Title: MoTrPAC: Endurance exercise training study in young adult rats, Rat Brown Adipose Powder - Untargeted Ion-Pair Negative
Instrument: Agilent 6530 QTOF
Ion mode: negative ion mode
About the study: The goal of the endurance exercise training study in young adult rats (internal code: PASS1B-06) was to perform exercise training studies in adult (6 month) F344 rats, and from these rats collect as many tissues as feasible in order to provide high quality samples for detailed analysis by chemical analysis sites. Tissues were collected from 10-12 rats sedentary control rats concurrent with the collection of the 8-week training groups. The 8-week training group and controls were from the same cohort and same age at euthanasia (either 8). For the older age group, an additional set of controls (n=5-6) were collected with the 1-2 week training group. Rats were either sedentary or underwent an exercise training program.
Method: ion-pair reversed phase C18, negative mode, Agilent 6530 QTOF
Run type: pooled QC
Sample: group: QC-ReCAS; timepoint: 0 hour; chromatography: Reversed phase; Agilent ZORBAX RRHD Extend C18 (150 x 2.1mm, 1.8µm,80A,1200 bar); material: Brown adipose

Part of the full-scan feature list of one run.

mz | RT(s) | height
401.898 | 683 | 8.6e3
372.214 | 693 | 1.4e4
366.265 | 693 | 1.1e4
212.979 | 702 | 1.4e4
339.301 | 706 | 8.7e3
402.297 | 707 | 2.5e4
399.323 | 707 | 1.9e4
201.023 | 708 | 1.9e4
219.977 | 720 | 8.4e3
217.003 | 721 | 1.4e4
225.927 | 722 | 2.1e4
299.006 | 722 | 8.0e3
414.261 | 748 | 1.1e4
251.096 | 788 | 7.9e3
356.172 | 791 | 2.3e4
293.176 | 791 | 1.8e4
473.218 | 808 | 3.7e4
558.328 | 808 | 2.0e4
316.921 | 811 | 9.2e3
911.764 | 815 | 1.0e4
656.831 | 818 | 1.3e4
826.786 | 818 | 1.1e4
448.173 | 819 | 1.2e4
277.181 | 821 | 5.0e4
1081.719 | 822 | 8.9e3
537.343 | 824 | 1.0e4
486.876 | 825 | 1.2e4
313.238 | 826 | 9.6e3
376.233 | 826 | 7.7e3
542.334 | 827 | 8.6e5
539.359 | 827 | 4.5e5
146.966 | 827 | 2.4e4
1019.702 | 827 | 1.2e4
838.542 | 827 | 8.2e3
401.898 | 828 | 1.2e4
571.853 | 830 | 1.5e4
741.808 | 830 | 1.3e4
470.267 | 833 | 2.3e4
287.121 | 833 | 8.3e3
407.279 | 834 | 2.2e4
367.211 | 834 | 1.9e4
59.014 | 835 | 2.1e4
327.183 | 843 | 1.6e4
470.240 | 849 | 1.9e4
146.960 | 850 | 2.3e4
741.776 | 850 | 1.4e4
1166.644 | 850 | 9.3e3
656.801 | 851 | 1.6e4
486.856 | 851 | 1.4e4
826.750 | 851 | 1.3e4
996.697 | 851 | 1.3e4
571.830 | 853 | 1.7e4
911.723 | 853 | 1.3e4
295.215 | 857 | 1.1e4
979.980 | 859 | 1.1e4
401.881 | 860 | 1.2e4
130.941 | 862 | 1.1e4
265.137 | 863 | 7.0e4
529.330 | 863 | 1.5e4
350.111 | 863 | 8.4e3
561.336 | 867 | 4.0e4
382.116 | 867 | 3.5e4
637.039 | 867 | 2.0e4
722.014 | 867 | 1.7e4
806.988 | 867 | 1.4e4
503.362 | 867 | 8.3e3
872.194 | 867 | 7.7e3
297.142 | 868 | 3.3e5
552.065 | 868 | 2.3e4
467.090 | 868 | 2.2e4
891.964 | 868 | 1.2e4
976.941 | 868 | 8.9e3
787.221 | 868 | 8.6e3
617.272 | 868 | 7.7e3
205.153 | 872 | 2.0e4
388.232 | 872 | 9.1e3
297.233 | 872 | 8.3e3
982.953 | 873 | 2.3e4
309.164 | 876 | 1.4e4
905.984 | 876 | 1.1e4
990.963 | 876 | 7.6e3
505.329 | 877 | 9.7e3
311.159 | 878 | 9.1e5
396.134 | 878 | 7.9e4
481.109 | 878 | 4.0e4
651.058 | 878 | 2.5e4
736.033 | 878 | 1.6e4
900.232 | 878 | 1.2e4
393.159 | 878 | 1.1e4
985.205 | 878 | 1.0e4
808.569 | 878 | 8.9e3
1070.181 | 878 | 7.6e3
575.355 | 879 | 1.0e5
301.157 | 879 | 4.7e4
361.176 | 879 | 4.1e4
566.083 | 879 | 2.9e4
645.306 | 879 | 2.6e4
821.008 | 879 | 1.3e4
557.411 | 879 | 7.8e3
619.271 | 880 | 8.5e3
353.190 | 881 | 1.3e4
199.165 | 882 | 2.6e4
646.314 | 882 | 9.6e3
656.831 | 887 | 9.5e3
741.808 | 887 | 7.9e3
826.785 | 887 | 7.7e3
401.898 | 887 | 7.6e3
653.301 | 888 | 1.1e4
325.185 | 891 | 6.5e5
326.193 | 891 | 2.3e5
589.390 | 891 | 7.5e4
410.162 | 891 | 5.3e4
327.190 | 891 | 4.9e4
500.278 | 891 | 4.4e4
495.139 | 891 | 2.8e4
580.117 | 891 | 2.1e4
673.358 | 891 | 1.1e4
651.375 | 891 | 1.1e4
293.179 | 892 | 4.1e4
225.186 | 892 | 1.8e4
555.305 | 892 | 1.5e4
585.255 | 892 | 1.0e4
665.094 | 893 | 1.8e4
581.321 | 894 | 5.4e4
578.346 | 894 | 2.6e4
666.299 | 894 | 1.1e4
835.049 | 894 | 1.0e4
844.517 | 894 | 1.0e4
750.072 | 895 | 1.3e4
524.279 | 896 | 1.4e4
629.322 | 897 | 3.2e4
626.347 | 897 | 1.5e4
868.518 | 898 | 2.0e4
548.319 | 898 | 1.1e4
953.496 | 898 | 8.8e3
605.322 | 899 | 2.7e5
602.347 | 899 | 1.2e5
500.279 | 899 | 6.4e4
690.299 | 899 | 3.4e4
860.254 | 899 | 2.0e4
775.277 | 899 | 1.7e4
585.256 | 899 | 1.2e4
945.232 | 899 | 1.2e4
1148.652 | 899 | 1.2e4
718.418 | 900 | 3.1e4
275.202 | 900 | 2.1e4
571.290 | 900 | 1.4e4
655.422 | 900 | 9.3e3
543.306 | 901 | 1.5e4
476.278 | 901 | 1.5e4
1124.654 | 901 | 1.3e4
581.322 | 902 | 3.4e5
578.347 | 902 | 1.7e5
1100.653 | 902 | 2.4e4
1185.631 | 902 | 1.2e4
663.324 | 902 | 9.5e3
666.299 | 903 | 4.4e4
836.254 | 903 | 2.4e4
751.276 | 903 | 2.0e4
921.231 | 903 | 1.6e4
1006.209 | 903 | 1.1e4
660.350 | 903 | 8.3e3
339.200 | 904 | 1.6e5
362.237 | 904 | 2.9e4
858.532 | 904 | 1.0e4
698.287 | 905 | 1.0e5
695.312 | 905 | 7.5e4
251.201 | 905 | 2.0e4
337.205 | 905 | 1.5e4
603.405 | 905 | 1.5e4
424.178 | 905 | 1.4e4
597.305 | 906 | 1.2e4
307.195 | 907 | 1.1e4
631.336 | 907 | 8.1e3
526.294 | 907 | 8.0e3
557.321 | 909 | 1.1e5
554.346 | 909 | 4.0e4
642.298 | 909 | 2.1e4
812.253 | 909 | 1.4e4
727.275 | 909 | 1.3e4
897.230 | 909 | 9.8e3
388.253 | 910 | 2.3e4
522.284 | 910 | 1.2e4
381.232 | 911 | 1.3e4
509.289 | 911 | 9.2e3
741.809 | 911 | 8.6e3
486.876 | 912 | 1.0e4
571.854 | 913 | 1.0e4
656.831 | 913 | 1.0e4
301.218 | 914 | 1.5e5
524.319 | 914 | 2.7e4
607.337 | 914 | 1.8e4
386.195 | 914 | 1.7e4
527.338 | 914 | 1.6e4
255.233 | 914 | 1.3e4
546.304 | 914 | 1.2e4
383.221 | 914 | 1.1e4
425.258 | 914 | 8.9e3
583.337 | 915 | 3.3e4
544.328 | 915 | 2.4e4
